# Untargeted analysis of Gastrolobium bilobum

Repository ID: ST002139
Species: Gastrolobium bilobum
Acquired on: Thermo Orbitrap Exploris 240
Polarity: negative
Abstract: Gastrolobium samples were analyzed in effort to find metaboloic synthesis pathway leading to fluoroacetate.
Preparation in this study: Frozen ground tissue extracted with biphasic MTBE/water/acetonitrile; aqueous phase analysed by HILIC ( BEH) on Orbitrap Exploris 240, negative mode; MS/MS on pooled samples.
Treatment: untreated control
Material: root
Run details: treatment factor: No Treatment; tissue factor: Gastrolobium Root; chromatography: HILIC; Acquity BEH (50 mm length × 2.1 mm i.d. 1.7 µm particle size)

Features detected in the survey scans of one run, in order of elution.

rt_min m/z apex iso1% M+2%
1.71 288.8510 5.2e4 - -
1.71 159.8693 4.8e4 - -
1.72 280.9084 2.0e5 - -
1.72 196.9469 1.3e5 - -
1.72 286.8536 1.0e5 - -
1.72 442.8127 9.6e4 - -
1.72 242.0782 8.4e4 - -
1.72 372.8128 6.5e4 - -
1.72 246.9437 4.7e4 - -
1.72 462.1647 1.5e5 - -
1.72 358.8513 1.4e5 - -
1.72 383.0984 1.1e5 - -
1.72 288.0839 9.5e4 - -
1.72 364.8698 1.5e5 - -
1.72 446.1908 1.2e5 - -
1.72 242.1034 9.5e4 - -
1.72 165.0225 1.4e5 - -
1.73 285.0859 2.4e5 - -
1.73 66.0098 8.6e4 - -
1.73 369.0473 8.4e4 - -
1.73 347.0553 8.2e4 - -
1.73 353.0733 7.0e4 - -
1.73 79.0176 4.8e4 - -
1.73 437.0349 4.5e4 - -
1.73 133.0507 2.3e5 - -
1.73 144.9234 2.2e5 - -
1.73 237.1012 5.3e4 - -
1.73 190.8883 4.6e4 - -
1.73 259.0831 4.5e4 - -
1.73 223.0613 8.8e4 - -
1.73 226.9963 6.4e4 - -
1.73 204.0301 5.0e4 - -
1.73 100.9335 2.5e5 - -
1.73 143.0462 2.2e5 - -
1.73 239.0561 1.2e5 - -
1.73 249.0953 9.9e4 - -
1.73 239.0665 9.7e4 - -
1.73 182.9779 8.7e4 - -
1.73 227.0592 6.9e4 - -
1.73 280.0867 5.2e4 - -
